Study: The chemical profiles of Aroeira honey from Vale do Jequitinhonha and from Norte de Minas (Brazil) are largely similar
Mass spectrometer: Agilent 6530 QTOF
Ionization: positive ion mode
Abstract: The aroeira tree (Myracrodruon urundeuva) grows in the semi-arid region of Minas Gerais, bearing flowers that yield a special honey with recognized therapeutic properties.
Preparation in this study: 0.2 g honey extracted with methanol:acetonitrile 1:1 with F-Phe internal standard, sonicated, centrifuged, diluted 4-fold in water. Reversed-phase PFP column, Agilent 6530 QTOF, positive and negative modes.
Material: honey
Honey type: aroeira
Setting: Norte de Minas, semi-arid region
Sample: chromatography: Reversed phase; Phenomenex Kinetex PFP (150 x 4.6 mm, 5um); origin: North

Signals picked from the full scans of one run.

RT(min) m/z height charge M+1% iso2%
2.48 235.060 1.0e4 1 16 -
2.48 170.997 8.4e3 - - -
2.48 207.065 7.8e3 - - -
2.48 165.055 7.7e3 - - -
2.48 225.081 6.5e3 - - -
2.48 307.103 6.2e3 - - -
2.48 135.044 5.5e3 - - -
2.49 127.039 1.5e5 1 6 -
2.49 433.135 7.3e4 1 22 -
2.49 145.050 6.2e4 1 9 7
2.49 271.082 3.3e4 - - -
2.49 253.071 3.1e4 1 14 -
2.49 415.124 2.7e4 1 21 7
2.49 241.071 2.1e4 1 13 -
2.49 451.144 1.4e4 1 21 -
2.49 595.187 1.4e4 1 33 15
2.49 181.050 1.3e4 1 13 -
2.49 111.045 1.1e4 1 12 -
2.49 151.039 1.1e4 1 14 -
2.49 229.072 9.5e3 1 13 -
2.49 211.061 8.4e3 1 17 -
2.49 163.060 8.4e3 - - -
2.49 139.039 7.9e3 1 15 -
2.49 397.113 7.7e3 1 24 -
2.49 739.228 6.8e3 1 47 17
2.49 149.060 6.4e3 - - -
2.49 177.055 5.6e3 1 17 -
2.50 109.029 5.1e4 1 10 -
2.50 577.176 2.0e4 1 27 10
2.50 264.108 1.0e4 1 16 -
2.50 635.179 6.2e3 - - -
2.51 360.151 2.9e4 1 15 -
2.51 199.061 8.8e3 - - -
2.53 707.222 1.4e4 1 31 -
2.53 116.107 7.6e3 - - -
2.54 146.082 4.2e5 1 7 1
2.54 671.201 5.2e4 1 28 10
2.54 128.071 4.1e4 - - -
2.54 101.080 1.2e4 - - -
2.54 833.253 1.4e4 1 36 17
2.54 162.112 9.8e3 - - -
2.54 995.307 8.8e3 1 40 18
2.56 381.080 7.8e4 1 15 11
2.57 365.108 1.1e6 1 16 4
2.58 443.124 4.3e4 2 31 -
2.58 614.182 7.8e3 2 46 -
2.58 451.110 7.4e3 2 41 -
2.58 292.086 7.2e3 - - -
2.58 328.106 6.6e3 - - -
2.58 374.166 5.5e3 1 17 -
2.59 258.111 1.9e4 1 8 -
2.59 695.207 1.5e4 2 50 -
2.59 160.097 1.3e4 - - -
2.59 435.135 6.9e3 2 60 -
2.59 703.193 5.9e3 2 57 -
2.59 532.136 6.2e3 - - -
2.60 768.244 7.4e3 2 78 -
2.61 851.264 1.1e4 1 34 20
2.61 784.722 9.5e3 2 54 -
2.62 118.087 2.3e5 1 6 1
2.63 620.241 3.4e5 1 24 6
2.63 116.071 1.8e5 1 6 -
2.63 1020.328 7.7e3 2 86 -
2.64 1028.318 2.2e4 2 82 -
2.64 784.221 1.5e4 1 39 13
2.64 1036.305 1.4e4 2 85 -
2.64 1280.401 5.9e3 2 99 -
2.64 1021.331 5.4e3 1 32 -
2.65 776.234 4.6e4 2 59 -
2.65 543.132 2.3e4 1 21 15
2.65 1031.326 1.3e4 1 40 19
2.65 296.125 1.2e4 1 23 -
2.65 527.159 4.5e5 1 19 5
2.65 524.150 3.9e4 2 48 -
2.65 1109.344 7.3e3 2 75 -
2.65 709.198 6.6e3 - - -
2.65 140.068 6.2e3 - - -
2.65 516.161 5.8e3 2 57 -
2.66 857.260 9.0e3 2 78 -
2.66 277.089 7.1e3 - - -
2.67 689.211 4.3e4 1 28 -
2.67 381.080 2.2e4 1 15 -
2.67 335.095 1.8e4 1 12 -
2.67 349.112 1.0e4 1 19 14
2.67 605.176 9.4e3 2 43 -
2.68 365.106 5.3e5 1 12 2
2.68 497.148 2.6e4 1 20 -
2.68 353.092 8.6e3 2 31 -
2.68 395.115 7.7e3 - - -
2.68 547.145 5.3e3 1 25 -
2.69 443.123 2.3e4 1 13 -
2.69 216.123 1.1e4 1 17 -
2.69 234.135 5.5e3 - - -
2.70 168.065 3.0e4 1 9 -
2.70 362.097 2.0e4 2 32 -
2.70 326.135 8.3e3 1 13 -
2.70 559.096 6.2e3 1 22 -
2.70 272.066 2.8e4 2 23 -
2.70 128.071 9.6e3 - - -
2.70 146.117 7.8e3 - - -
